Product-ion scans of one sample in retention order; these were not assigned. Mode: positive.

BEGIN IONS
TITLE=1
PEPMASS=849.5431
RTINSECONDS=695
107.0878 7
201.0390 8
240.7810 4
243.0801 4
288.1655 4
305.1534 4
307.1210 5
311.1945 4
319.1446 5
361.2710 5
362.2772 4
362.9200 4
418.8035 4
471.1055 4
493.2713 5
495.2931 5
496.2996 4
523.3422 6
529.2574 4
543.2897 8
545.3057 42
546.3133 16
619.3285 4
648.4158 6
648.4764 4
701.6632 4
779.5232 7
780.5182 7
784.4562 5
784.5980 9
801.5226 5
845.5025 6
846.7661 4
847.5443 5
847.6339 5
849.5466 100
END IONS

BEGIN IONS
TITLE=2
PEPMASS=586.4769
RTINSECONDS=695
161.1366 7
180.0966 5
226.9513 5
241.1085 5
250.2708 6
262.2564 5
263.1379 6
308.0880 6
315.2454 8
319.2513 6
333.2313 7
443.1966 5
454.8537 6
460.4869 5
468.4395 6
471.3431 6
477.3990 5
481.5000 5
555.3389 4
571.4864 6
572.4305 6
583.2760 5
583.4884 21
584.2077 5
584.3520 5
584.4084 5
584.4797 7
584.6105 6
584.8910 11
586.4787 100
END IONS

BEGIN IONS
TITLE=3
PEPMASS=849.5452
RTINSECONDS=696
93.0690 2
115.0404 2
127.0403 2
146.0974 2
158.9660 3
160.0890 2
177.1623 2
189.1637 2
203.0522 3
203.1768 4
226.9491 3
263.1659 2
281.1471 2
287.2301 3
305.1810 2
313.2446 2
362.9220 2
384.2724 2
402.2498 2
505.3679 2
543.2766 2
545.3071 43
546.3098 10
547.3096 3
551.3166 2
583.4810 3
650.4294 3
686.4149 2
779.5314 3
784.5698 2
784.6158 4
785.5900 3
788.4744 2
845.6827 3
846.5811 2
849.5459 100
END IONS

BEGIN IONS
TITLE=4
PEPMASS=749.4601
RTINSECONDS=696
115.0432 3
191.1406 3
243.0915 3
422.2463 4
423.2209 3
425.2552 3
438.2395 4
448.8962 4
449.2576 4
469.2739 6
470.2768 7
483.2481 3
493.2645 4
494.2677 3
494.5626 3
510.2553 6
511.2699 100
512.2730 32
513.2770 6
514.2724 6
517.4710 3
519.2923 4
522.6106 3
531.7486 3
701.2093 3
709.3763 8
710.3868 4
711.3959 3
745.5799 4
745.6398 3
746.5409 3
746.5858 4
746.8436 5
747.5007 54
747.8442 3
749.4611 97
END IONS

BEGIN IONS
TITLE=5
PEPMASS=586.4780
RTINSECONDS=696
106.0747 2
146.0854 2
147.1192 2
154.0453 2
175.1415 2
226.9456 2
243.9444 3
265.1132 2
279.1982 2
310.2680 2
317.1350 2
320.2572 2
390.2611 2
403.2603 2
434.4532 2
443.3978 2
468.3099 2
495.5545 2
509.4792 2
529.3600 2
548.5022 2
553.3842 2
555.8604 3
564.6025 2
569.5354 2
571.4808 2
572.8472 2
582.4843 2
582.9174 2
582.9907 2
583.3345 2
583.4836 11
583.6087 2
584.3611 2
584.4873 3
586.4791 100
END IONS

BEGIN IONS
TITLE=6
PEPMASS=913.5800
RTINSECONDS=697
244.3021 13
294.9451 25
306.1762 14
353.1544 13
361.2873 15
362.9240 14
387.2512 14
494.5607 23
497.3089 24
507.3564 14
515.3136 14
536.2698 14
545.3120 34
566.8890 18
586.4679 13
595.7322 14
623.4261 13
636.4590 14
646.5159 15
657.3421 16
660.2981 15
773.4971 32
774.5115 14
775.5150 42
776.5930 16
779.5246 15
783.5807 14
786.6479 15
849.5451 94
850.5602 37
909.6824 16
910.5436 14
910.7432 16
911.4854 18
911.6066 25
913.5844 100
END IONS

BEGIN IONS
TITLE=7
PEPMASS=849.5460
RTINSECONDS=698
129.0542 2
159.1108 2
203.1763 2
226.9498 6
235.1224 2
243.0840 2
255.1938 2
284.9106 2
361.2700 3
445.4532 2
498.9048 3
535.2836 4
545.3094 22
546.3045 8
547.2068 2
547.3201 4
562.4100 3
586.4652 3
644.9780 3
649.4567 2
650.4520 7
711.3832 2
779.5274 5
780.5388 4
781.5347 2
784.5897 3
785.5825 4
786.5835 2
829.6912 2
846.6323 2
846.7475 3
847.5333 4
847.5989 2
847.6470 4
849.5472 100
END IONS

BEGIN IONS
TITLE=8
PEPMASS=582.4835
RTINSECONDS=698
121.0975 14
142.9363 15
144.9281 16
207.1720 13
228.9588 13
244.1371 17
254.2840 14
264.2647 18
277.1764 13
287.2502 13
298.3152 15
310.9133 14
311.3135 21
311.3521 14
332.2216 16
336.2570 15
378.8952 13
446.8111 15
487.3783 13
492.5637 14
492.9171 13
511.4711 13
520.3589 13
525.2830 15
539.2855 13
539.3167 18
540.3055 14
541.3083 14
559.3292 15
566.5051 14
572.5612 13
579.6074 15
580.2880 15
580.4689 21
580.6349 31
582.4845 100
END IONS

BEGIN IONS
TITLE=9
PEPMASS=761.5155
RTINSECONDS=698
213.0486 8
268.9803 8
283.2936 9
299.2514 12
312.2718 9
347.2360 8
349.1858 17
373.2292 8
469.2719 20
474.2941 8
483.2887 29
488.8777 9
508.6078 8
519.2925 22
521.3127 8
523.5918 14
563.5056 10
601.5574 16
602.4597 8
622.5366 8
623.3915 15
630.4026 9
630.4526 9
697.4859 40
698.4922 10
725.3143 9
727.6157 8
752.9749 8
757.5950 11
758.0681 11
758.4836 8
758.5956 13
759.4016 11
759.5208 11
759.8527 9
761.5130 100
END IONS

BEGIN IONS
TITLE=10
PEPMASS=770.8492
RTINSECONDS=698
125.9350 21
144.0835 19
158.9635 17
161.1079 20
218.9191 18
226.9523 100
239.0205 23
247.2428 19
252.1380 19
265.2525 20
287.1119 23
301.1747 17
313.2762 17
340.2873 17
362.9232 30
430.9101 63
469.2784 23
491.2614 85
492.2668 27
497.3049 34
498.8960 37
499.8995 20
511.2730 18
523.3305 27
545.3069 29
566.8793 33
589.8877 20
634.4168 18
636.4265 35
637.4086 17
638.4186 22
638.4538 20
704.5492 20
766.5632 26
767.5823 32
768.5605 20
END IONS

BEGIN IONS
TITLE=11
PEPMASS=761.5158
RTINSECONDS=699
158.9605 15
166.9274 10
212.0769 8
221.1397 8
226.9489 8
264.2814 11
295.1165 8
319.2693 8
359.2743 8
361.3446 8
372.2808 8
469.2783 12
470.2509 8
479.7768 8
483.2896 18
484.3027 13
497.3105 10
510.3025 8
519.2982 18
522.6066 8
523.6158 12
586.4810 7
602.5732 7
623.3879 11
624.8691 7
627.5038 7
691.4312 8
696.3279 8
697.4849 19
698.4937 14
713.5710 7
745.5833 9
758.6257 14
759.5277 11
759.6021 17
761.5170 100
END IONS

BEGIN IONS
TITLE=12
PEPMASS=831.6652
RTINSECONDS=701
157.1637 9
226.9493 19
239.2330 14
253.0663 11
254.0698 11
280.1402 8
292.2306 9
377.2636 18
392.2849 16
421.2564 16
433.3244 11
439.3916 11
449.2841 10
489.3492 10
500.3229 9
519.3542 11
533.3727 12
545.4554 11
547.4029 8
561.4150 12
571.2717 8
618.4804 14
645.4993 11
659.5280 12
688.5561 13
697.4774 15
698.4955 10
718.5521 9
730.5795 15
761.5117 21
762.5129 23
763.5285 10
764.5659 31
765.5592 9
829.6263 9
831.6675 100
END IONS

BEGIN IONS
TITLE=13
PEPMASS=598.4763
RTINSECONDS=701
93.0767 8
147.1024 9
158.9634 8
226.9472 24
237.0094 10
241.9962 9
255.2831 8
263.7346 11
283.2771 8
299.1508 8
305.1672 7
328.2866 8
341.2036 13
362.9279 16
363.3560 9
420.8424 8
430.9188 13
441.3672 8
465.4201 7
501.3759 8
520.4955 7
533.3242 8
545.3558 7
554.3493 7
562.8589 8
565.3502 9
578.4142 14
581.4427 7
595.4070 10
595.4962 17
595.5729 7
596.3609 7
596.4264 8
596.5289 15
596.6245 20
598.4786 100
END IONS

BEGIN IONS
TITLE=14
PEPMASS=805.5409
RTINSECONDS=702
133.1034 4
144.0764 5
146.1193 5
158.9577 8
159.9631 4
162.0187 5
164.9248 4
207.0975 5
226.9498 10
296.3344 4
313.2727 9
331.2425 6
335.7681 5
355.2145 5
362.9183 6
401.9423 5
403.3055 5
430.9133 5
430.9463 6
494.5785 5
497.3075 41
498.3090 11
498.9019 6
499.3212 5
550.2981 4
582.4909 4
622.3777 4
645.4382 5
666.4700 5
720.7813 5
801.5298 8
802.5416 6
803.5542 11
803.6359 12
803.6890 5
805.5377 100
END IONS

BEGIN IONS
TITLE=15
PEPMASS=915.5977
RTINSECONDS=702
165.1294 5
172.1124 5
226.9494 13
231.1414 6
241.1144 7
301.1764 5
305.1566 5
365.1487 5
413.3830 7
479.2441 5
493.2575 6
494.5608 5
498.9035 6
515.3188 6
537.3441 5
574.2579 5
575.4939 5
579.2529 5
587.3141 6
601.0389 6
613.3884 5
642.4156 8
645.4078 5
648.4019 5
731.5133 5
755.5551 5
770.4594 7
780.3969 5
784.6075 5
847.5275 7
849.5319 7
864.5572 5
912.6132 6
913.5820 7
913.6804 8
915.5992 100
END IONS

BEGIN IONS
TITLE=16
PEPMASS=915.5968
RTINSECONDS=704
95.0844 2
146.1167 2
158.9630 4
226.9525 2
306.2808 2
311.2645 2
362.9197 3
375.1275 2
375.1583 2
383.2197 2
483.3926 2
492.5463 2
494.4918 2
494.5676 2
495.5737 3
506.1288 2
515.3174 6
516.3181 3
522.6011 4
644.4932 2
648.4285 2
719.8628 2
723.4967 2
776.5142 2
776.5709 2
779.5168 3
781.5151 2
849.5385 2
911.5911 2
912.5963 2
912.7333 2
913.4882 2
913.5870 6
913.6857 2
913.7922 2
915.6001 100
END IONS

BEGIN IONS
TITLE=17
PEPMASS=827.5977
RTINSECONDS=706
181.0455 37
195.0726 42
253.0724 44
309.1982 44
319.1974 40
332.3050 36
363.2621 31
367.2787 35
375.3585 30
391.2766 50
421.2509 42
441.3542 33
466.1241 34
545.4474 57
564.4224 30
571.3932 37
572.3867 41
617.4747 73
620.4208 43
631.4821 39
690.4082 32
729.5492 40
760.5632 40
763.4498 38
813.6429 32
823.5280 31
823.5920 73
823.6394 34
823.6804 40
824.6130 47
825.5492 100
825.6259 36
825.6894 40
825.7532 42
827.5873 71
827.6016 87
END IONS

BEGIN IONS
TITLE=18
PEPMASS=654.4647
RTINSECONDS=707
107.9712 3
133.1013 3
175.1048 3
177.1201 3
179.0670 3
270.2422 3
342.2402 3
345.2994 3
360.2556 3
392.3048 3
409.7777 3
424.2629 3
447.9081 4
454.1451 3
521.4543 4
522.5866 3
564.9672 3
569.4799 3
583.4685 4
584.0797 3
584.4655 6
586.4795 100
587.4807 40
588.4830 12
608.4536 9
609.4719 3
610.5029 4
611.4730 3
650.4512 3
651.4413 9
651.5017 5
651.5581 5
652.3290 4
652.4428 7
652.5264 4
654.4622 5
END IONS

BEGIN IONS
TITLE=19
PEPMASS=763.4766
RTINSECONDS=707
141.0915 5
143.0606 6
148.0478 6
216.9167 6
226.9526 6
264.1615 5
304.2467 7
318.1753 12
319.1861 7
362.9334 6
373.1643 5
375.2434 5
405.1534 5
434.2337 5
435.2592 8
436.2580 5
449.2635 5
479.2926 6
505.3236 6
507.2747 86
508.2816 57
509.2765 7
517.7341 8
538.0693 8
562.4927 8
582.5636 5
595.5045 5
650.4686 5
672.8833 7
699.6560 6
744.6157 5
748.5585 5
760.5674 5
761.5331 5
761.5784 5
763.4750 100
END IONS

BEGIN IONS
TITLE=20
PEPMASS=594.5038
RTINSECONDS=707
142.9385 10
142.9459 5
253.8669 6
263.2533 6
296.2594 7
310.3174 9
311.2978 7
314.2673 6
317.2594 7
320.8643 6
340.3796 6
351.2722 6
354.2890 6
357.0366 5
365.1934 6
444.3916 6
499.3149 7
517.3860 6
525.3339 9
551.6443 9
553.0382 8
553.3305 4
553.5532 6
574.4923 7
578.4244 8
580.4566 10
581.5115 7
591.4574 10
591.5235 9
592.3930 4
592.4722 7
592.5608 4
592.8846 6
594.5041 100
END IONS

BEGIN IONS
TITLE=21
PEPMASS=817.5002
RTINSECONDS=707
148.1108 10
153.1303 9
164.9122 11
223.0943 9
226.9458 16
243.9416 9
277.1465 9
281.0639 9
356.2886 9
357.2886 10
439.4294 9
479.3057 10
495.2994 16
496.2988 15
538.2217 10
615.2736 9
618.4066 9
656.3563 12
662.4382 10
706.5485 9
748.5607 9
749.1957 9
749.5165 100
750.5255 91
750.5911 10
750.6401 10
751.5125 20
754.7136 10
771.5325 11
776.3829 11
780.6202 9
813.6248 11
814.6274 17
815.5648 12
815.6570 23
817.5102 14
END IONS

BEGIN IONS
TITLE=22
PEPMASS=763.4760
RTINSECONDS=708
65.8817 3
142.9414 2
158.0932 2
158.9667 3
215.1192 2
225.1261 2
226.9490 8
257.1243 2
266.1382 2
318.1775 4
319.1833 2
381.2584 2
435.2576 5
436.2603 5
438.5364 2
463.2818 4
492.2537 3
507.2747 39
508.2752 16
509.2890 4
510.2798 5
522.5925 4
523.6011 2
524.6127 2
530.3632 2
578.4102 3
630.4199 3
659.4287 2
730.9536 2
731.4467 3
760.5206 3
760.5828 6
761.3982 2
761.5240 6
761.7906 2
763.4758 100
END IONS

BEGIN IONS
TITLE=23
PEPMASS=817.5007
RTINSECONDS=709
216.1451 9
233.1611 6
253.8951 7
274.1198 8
312.2554 6
387.2706 8
448.3564 6
469.2810 26
494.5668 9
495.2943 16
496.3100 8
509.2813 6
517.3350 6
521.3249 8
536.3065 6
556.4925 6
563.3639 6
585.5114 6
615.2827 8
622.7253 6
649.4187 6
650.4487 6
715.8523 7
724.7302 6
746.5930 7
749.5117 100
750.5180 33
751.5244 22
771.5031 6
772.7261 8
798.6730 6
813.6359 9
814.6857 12
814.7020 10
815.5093 20
817.4960 10
END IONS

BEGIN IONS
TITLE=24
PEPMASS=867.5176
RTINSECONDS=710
259.0741 2
313.2770 3
347.1911 2
497.3072 13
498.3099 6
537.3044 2
543.2946 5
544.3022 2
799.3257 3
799.5311 100
800.5352 52
801.5361 18
802.5373 3
821.5214 7
822.5107 6
823.5199 2
863.6729 2
864.6737 2
865.6678 4
END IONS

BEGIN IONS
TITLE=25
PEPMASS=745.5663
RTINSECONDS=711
137.0475 6
137.1308 8
145.0521 9
152.0340 7
154.0463 5
185.0438 8
211.2073 12
241.0746 7
264.1228 5
285.2421 10
302.1292 6
313.2365 5
336.1845 5
337.2707 7
402.3412 8
432.0425 5
447.2965 7
469.2728 100
470.2833 19
495.2947 6
509.2534 6
511.2732 8
519.2923 4
521.3071 35
522.3038 11
547.4624 5
575.4190 5
639.4731 7
640.4749 6
680.4418 5
741.5502 6
741.5831 10
742.5689 5
743.5780 5
743.6487 6
745.5692 28
END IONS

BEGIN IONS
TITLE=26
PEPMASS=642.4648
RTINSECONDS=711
73.9551 5
105.0667 5
148.0018 5
242.2008 5
250.2614 6
289.2173 6
314.1438 6
320.2443 6
340.2989 5
348.2906 5
354.2141 5
357.2285 5
360.3236 5
364.2522 6
369.2989 6
437.1502 5
573.1718 6
573.4291 6
574.4787 100
575.4818 52
576.3879 8
576.4816 11
577.4819 5
596.4638 20
599.5023 5
620.6667 5
622.4531 7
628.4960 5
638.6982 6
639.3653 6
639.4158 9
639.5017 5
639.5769 7
639.7126 5
640.3622 5
642.4575 11
END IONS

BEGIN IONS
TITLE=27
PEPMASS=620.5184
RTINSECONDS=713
164.9214 5
210.9218 3
293.2902 3
296.3351 3
311.2942 4
325.1034 3
408.0757 3
418.3398 3
501.4006 4
502.3978 3
510.5545 3
514.7319 3
522.5994 4
535.3679 3
539.3172 4
550.4800 13
551.4869 5
552.4708 3
553.5023 3
556.4608 3
583.4966 3
584.3672 3
587.3746 3
602.4119 4
614.9337 3
617.3149 3
617.4203 6
617.4772 9
618.4156 28
618.4722 6
620.5204 100
END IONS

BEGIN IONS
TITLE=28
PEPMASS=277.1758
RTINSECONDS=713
236.0701 6
254.0639 5
275.1301 7
277.1774 100
END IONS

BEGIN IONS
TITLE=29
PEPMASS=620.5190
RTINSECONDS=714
143.0677 3
164.9181 3
181.1102 3
182.9281 3
209.9199 3
210.9304 4
226.9503 7
228.9590 4
277.1998 3
301.2440 3
340.3599 5
368.2514 4
395.1746 3
550.4760 9
551.4787 7
553.4656 4
600.4861 6
602.4158 6
603.4296 5
604.1369 4
604.4293 5
617.4202 13
617.4733 13
618.4140 35
618.4716 9
620.5229 100
END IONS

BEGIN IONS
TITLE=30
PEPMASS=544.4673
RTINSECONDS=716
164.1103 9
235.1589 9
252.2738 7
258.3000 8
262.2559 7
275.2246 8
294.3026 7
400.7419 7
411.2004 11
413.3828 8
471.4374 8
475.2784 8
476.8808 9
499.3540 8
523.4965 6
524.5002 5
525.5017 9
528.4732 7
542.5078 11
544.4694 100
END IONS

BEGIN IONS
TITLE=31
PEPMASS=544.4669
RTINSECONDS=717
220.1872 6
226.9455 5
238.2457 6
290.2804 4
308.2938 6
388.8468 7
448.8665 8
479.3202 11
480.1857 5
510.3689 7
528.4627 5
541.2569 5
541.3331 7
541.4952 6
542.4311 5
542.5203 6
542.5702 6
544.4677 100
END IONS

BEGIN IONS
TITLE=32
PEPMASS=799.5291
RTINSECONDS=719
158.9658 4
185.0446 4
197.1520 4
226.1785 5
226.9501 7
240.2375 4
263.1251 6
313.2733 6
314.2810 4
334.1617 4
363.2685 4
405.3172 4
419.2063 5
430.9087 4
460.8410 4
476.3162 5
497.3060 25
498.3074 9
498.8987 12
522.6012 8
523.6102 5
539.3917 4
543.2869 9
545.2863 11
557.4225 4
566.9221 5
632.4308 4
663.4504 7
664.4455 8
680.4901 4
731.4164 4
732.4288 5
737.6089 4
753.6741 4
796.5755 8
799.5286 100
END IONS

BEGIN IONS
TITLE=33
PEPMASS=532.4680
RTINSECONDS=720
132.0561 3
155.0003 2
165.0910 3
195.1339 3
226.9506 4
276.1931 2
282.2778 2
284.3062 2
319.7845 3
361.7943 2
430.9504 3
468.1504 3
488.4466 3
500.4757 3
515.4716 3
530.4498 4
530.5273 2
532.4669 100
END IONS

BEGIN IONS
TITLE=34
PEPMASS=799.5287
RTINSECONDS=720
151.1495 7
158.9658 7
183.0848 9
204.0647 8
214.1256 7
221.2406 6
226.9499 20
235.1232 6
258.9059 6
263.1239 7
287.1601 6
291.1900 6
319.2128 6
362.9189 8
366.2384 6
430.9270 8
498.3115 11
522.3102 7
533.4635 6
543.2884 9
547.5207 6
548.3360 6
570.5361 6
600.4263 7
603.8108 6
634.3939 6
662.4321 9
664.4514 10
729.5468 8
736.3632 7
736.5640 8
737.5735 11
753.6384 7
796.5880 7
797.6185 8
799.5345 100
END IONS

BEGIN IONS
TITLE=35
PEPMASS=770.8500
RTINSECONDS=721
115.0407 8
127.0546 9
145.0470 8
158.9605 15
161.1413 8
165.1299 9
183.0740 8
185.0398 13
218.2107 10
226.9501 31
242.9266 10
243.0786 10
257.2464 8
262.2150 9
270.9794 8
281.0545 8
313.2720 28
335.2523 9
430.9182 18
455.3175 7
461.4793 10
469.2799 13
475.3312 10
497.3092 100
498.9056 18
499.9076 14
519.2944 59
520.3050 18
534.4661 8
547.3316 16
566.8848 16
600.5579 8
636.4349 8
637.4002 10
705.4077 13
713.6836 8
END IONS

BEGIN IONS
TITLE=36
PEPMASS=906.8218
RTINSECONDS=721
178.0833 6
226.9518 26
239.1875 9
273.1593 6
279.1956 7
289.1400 6
292.9702 6
294.9379 6
362.9255 15
395.2876 7
420.9047 7
430.9083 11
431.9171 6
516.3141 7
519.2943 8
598.1557 8
606.2733 6
614.4703 7
637.4117 7
689.4552 6
739.5406 9
766.5775 8
770.8440 11
775.5336 100
776.5359 27
776.6329 8
815.6962 9
838.8461 7
840.4945 7
841.6847 6
875.6502 7
888.5309 6
903.5548 6
903.8197 10
904.5811 7
904.6559 8
END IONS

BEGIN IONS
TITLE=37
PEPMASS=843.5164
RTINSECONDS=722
259.0775 4
299.0710 5
497.3101 18
498.3087 5
519.2930 5
559.2836 2
637.3936 3
775.5339 100
776.5375 57
777.5382 18
778.5441 4
797.5113 5
840.4944 2
841.6073 3
END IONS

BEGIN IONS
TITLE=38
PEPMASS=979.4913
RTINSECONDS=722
158.9645 10
259.0775 9
319.2129 6
334.1919 6
354.2710 5
404.3454 5
417.3272 5
469.3542 5
497.3094 20
516.5177 5
519.2950 13
520.2983 5
532.4799 6
537.3016 10
537.4935 5
541.3488 5
542.2708 9
558.4775 5
559.2903 9
599.5439 5
602.3983 5
633.4819 5
637.3989 6
745.4757 5
775.5301 100
776.5366 33
777.5453 17
797.5168 7
798.5157 17
835.5233 5
838.8462 5
845.5113 6
865.4977 7
933.4902 21
934.5034 9
977.6873 8
END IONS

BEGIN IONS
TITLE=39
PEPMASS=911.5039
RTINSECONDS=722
97.0393 2
157.0494 2
229.1644 2
257.2528 2
313.2693 2
390.2702 2
475.3255 3
497.3076 10
498.3100 5
519.2911 4
551.2809 2
581.2371 3
591.2586 3
724.5129 2
769.6059 2
775.5338 100
776.5389 50
777.5349 13
778.5422 3
907.6967 4
908.6769 4
908.7249 2
909.6848 2
END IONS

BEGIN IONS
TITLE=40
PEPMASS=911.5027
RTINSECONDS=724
109.0285 2
145.0433 2
317.2133 2
348.2943 2
497.3087 10
498.3108 8
503.2498 2
520.2873 3
775.5306 100
776.5347 58
777.5396 16
778.5447 5
839.7613 2
907.7068 4
909.6994 4
909.7814 2
END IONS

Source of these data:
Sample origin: Cyanobacteria
Mass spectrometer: maXis
Preparation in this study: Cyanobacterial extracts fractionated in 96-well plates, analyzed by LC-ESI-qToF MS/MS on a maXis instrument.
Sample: method: LC-ESI-qToF MS/MS, maXis
Dataset: Cyanobacteria
Repository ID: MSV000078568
